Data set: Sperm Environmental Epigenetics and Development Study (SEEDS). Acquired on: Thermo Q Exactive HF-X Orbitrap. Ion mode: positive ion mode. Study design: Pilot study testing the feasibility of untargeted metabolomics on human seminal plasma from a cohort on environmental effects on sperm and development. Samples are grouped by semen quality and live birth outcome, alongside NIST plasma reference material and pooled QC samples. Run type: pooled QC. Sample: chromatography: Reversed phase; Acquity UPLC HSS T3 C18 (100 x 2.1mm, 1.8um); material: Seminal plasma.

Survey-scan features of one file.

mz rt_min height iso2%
187.1118 9.54 8.5e6 -
149.0962 9.54 8.5e6 -
215.1066 9.54 8.3e6 -
203.1066 9.54 8.3e6 -
117.0699 9.54 8.1e6 -
143.0856 9.54 8.0e6 -
169.1012 9.54 7.6e6 -
404.1279 9.54 7.5e6 -
185.1325 9.54 7.5e6 -
217.1222 9.54 7.2e6 -
128.0621 9.54 7.2e6 -
253.1585 9.54 7.1e6 -
87.8024 9.54 7.0e6 -
159.1169 9.54 6.9e6 -
119.0856 9.54 6.8e6 -
157.1013 9.54 6.6e6 -
233.1171 9.54 6.6e6 -
185.0961 9.54 6.5e6 -
227.1793 9.54 6.3e6 -
219.1015 9.54 6.3e6 -
199.1117 9.54 6.3e6 -
155.0855 9.54 6.2e6 -
245.1899 9.54 5.9e6 -
115.0543 9.54 5.9e6 -
251.1793 9.54 5.8e6 -
147.0805 9.54 5.8e6 -
97.8015 9.54 5.7e6 -
205.1223 9.54 5.6e6 -
195.1168 9.54 5.5e6 -
191.1066 9.54 5.4e6 -
83.2999 9.54 5.3e6 -
175.1118 9.54 5.3e6 -
121.1012 9.54 5.3e6 -
237.1637 9.54 5.2e6 -
167.1067 9.54 5.2e6 -
159.0805 9.54 5.2e6 -
219.1379 9.54 5.1e6 -
255.1378 9.54 5.1e6 -
201.0909 9.54 5.0e6 -
171.0804 9.54 5.0e6 -
307.1902 9.54 5.0e6 -
189.1274 9.54 4.9e6 -
183.1169 9.54 4.8e6 -
131.0492 9.54 4.7e6 -
133.1012 9.54 4.7e6 -
94.0414 9.54 4.6e6 -
145.0648 9.54 4.6e6 -
107.0492 9.54 4.4e6 -
81.0699 9.54 4.4e6 -
107.0856 9.54 4.3e6 -
133.0648 9.54 4.2e6 -
135.0805 9.54 4.1e6 -
229.1222 9.54 4.0e6 -
109.0649 9.54 4.0e6 -
141.0699 9.54 3.9e6 -
239.1429 9.54 3.7e6 -
121.0649 9.54 3.6e6 -
147.1169 9.54 3.6e6 -
207.1379 9.54 3.6e6 -
261.1636 9.54 3.5e6 -
123.0805 9.54 3.5e6 -
93.0699 9.54 3.4e6 -
249.1484 9.54 3.3e6 -
221.1171 9.54 3.1e6 -
163.1117 9.54 3.0e6 -
257.1534 9.54 3.0e6 -
233.1534 9.54 2.9e6 -
181.1222 9.54 2.7e6 -
203.1430 9.54 2.7e6 -
161.1325 9.54 2.6e6 -
386.1169 9.54 2.1e6 -
135.1169 9.54 2.1e6 -
395.1808 9.54 2.0e6 -
137.0962 9.54 1.8e6 -
422.1386 9.54 1.7e6 -
193.1223 9.54 1.6e6 -
251.1274 9.54 1.5e6 -
422.1488 9.54 1.4e6 -
95.0491 9.54 1.4e6 -
85.0648 9.54 1.3e6 -
111.0805 9.54 1.2e6 -
229.1587 9.54 1.0e6 -
241.1586 9.54 9.0e5 -
395.2402 9.56 4.2e6 -
812.4150 9.56 9.6e5 -
523.2727 9.58 2.6e6 -
247.1692 9.58 1.4e6 -
421.2219 9.58 1.1e6 -
425.1620 9.60 8.8e6 -
349.2007 9.60 7.1e6 -
410.1930 9.60 4.9e6 -
271.2054 9.60 4.6e6 -
291.1952 9.60 4.1e6 -
427.1620 9.60 3.7e6 -
461.2144 9.60 2.3e6 -
259.1691 9.60 1.8e6 -
371.1827 9.62 9.1e6 -
165.0895 9.62 1.2e6 -
378.2637 9.65 1.4e7 -
136.9897 9.65 5.6e6 -
163.9767 9.67 2.3e7 -
166.9849 9.67 2.3e7 -
173.0288 9.67 2.1e7 -
132.9583 9.67 1.5e7 -
150.9689 9.67 2.6e6 -
153.0053 9.67 2.3e6 -
193.0836 9.67 1.4e6 -
484.3269 9.67 1.4e6 -
83.0216 9.67 1.4e6 -
156.9528 9.67 9.2e5 -
197.0062 9.67 9.0e5 -
90.9767 9.67 8.6e5 -
118.9791 9.70 2.0e7 -
227.1253 9.70 3.0e6 -
545.2860 9.70 2.8e6 -
155.1067 9.70 2.1e6 -
407.2039 9.70 1.7e6 -
237.1097 9.70 1.5e6 -
174.0288 9.70 1.5e6 -
118.1226 9.72 2.4e7 -
463.3166 9.72 2.1e6 -
863.6312 9.72 1.4e6 -
421.2219 9.72 1.3e6 -
498.2851 9.72 1.2e6 -
403.2103 9.72 9.8e5 -
380.2793 9.75 2.3e7 -
864.2329 9.75 2.0e6 -
863.8317 9.75 1.9e6 -
273.1846 9.77 2.7e7 -
409.1896 9.77 2.1e7 -
281.1898 9.77 1.9e7 -
255.1741 9.77 8.9e6 -
415.2065 9.77 7.4e6 -
263.2004 9.77 6.9e6 -
425.1618 9.77 6.1e6 -
131.0856 9.77 5.2e6 -
81.0699 9.77 5.1e6 -
91.0543 9.77 5.0e6 -
95.0855 9.77 4.8e6 -
219.1379 9.77 4.4e6 -
145.1012 9.77 4.2e6 -
407.1515 9.77 4.2e6 -
129.0699 9.77 4.1e6 -
171.1168 9.77 4.0e6 -
187.1117 9.77 3.9e6 -
261.1847 9.77 3.8e6 -
205.1223 9.77 3.8e6 -
217.1223 9.77 3.7e6 -
203.1066 9.77 3.6e6 -
259.1691 9.77 3.5e6 -
157.1012 9.77 3.3e6 -
105.0699 9.77 3.0e6 -
117.0699 9.77 3.0e6 -
201.1274 9.77 2.9e6 -
257.1534 9.77 2.7e6 -
143.0856 9.77 2.5e6 -
271.2053 9.77 2.3e6 -
159.1169 9.77 2.3e6 -
185.0961 9.77 2.3e6 -
199.1117 9.77 2.2e6 -
169.1012 9.77 2.2e6 -
864.0324 9.77 2.2e6 -
185.1325 9.77 2.1e6 -
119.0856 9.77 1.8e6 -
271.1690 9.77 1.8e6 -
233.1535 9.77 1.7e6 -
231.1379 9.77 1.7e6 -
161.0961 9.77 1.6e6 -
133.1013 9.77 1.5e6 -
243.1743 9.77 1.5e6 -
375.2139 9.77 1.4e6 -
191.1067 9.77 1.4e6 -
189.1274 9.77 1.4e6 -
287.2004 9.77 1.4e6 -
183.0993 9.77 1.3e6 -
173.0961 9.77 1.3e6 -
181.1223 9.77 1.2e6 -
465.3323 9.77 1.2e6 -
193.1219 9.77 1.2e6 -
149.0962 9.77 1.2e6 -
167.1066 9.77 1.1e6 -
221.1170 9.77 1.1e6 -
189.0910 9.77 1.0e6 -
466.3163 9.80 2.4e7 5
333.2057 9.80 2.3e7 -
315.1953 9.80 2.0e7 -
464.3007 9.80 1.9e7 -
297.1847 9.80 9.2e6 -
407.1740 9.80 5.8e6 -
488.2982 9.80 3.5e6 -
209.1148 9.80 2.9e6 -
423.1464 9.80 1.7e6 -
413.1909 9.80 1.5e6 -
864.4335 9.80 1.4e6 -
404.1281 9.80 1.3e6 -
289.1796 9.80 1.3e6 -
164.9804 9.80 1.1e6 -
425.1468 9.80 1.1e6 -
269.1899 9.80 1.0e6 -
864.6340 9.80 1.0e6 -
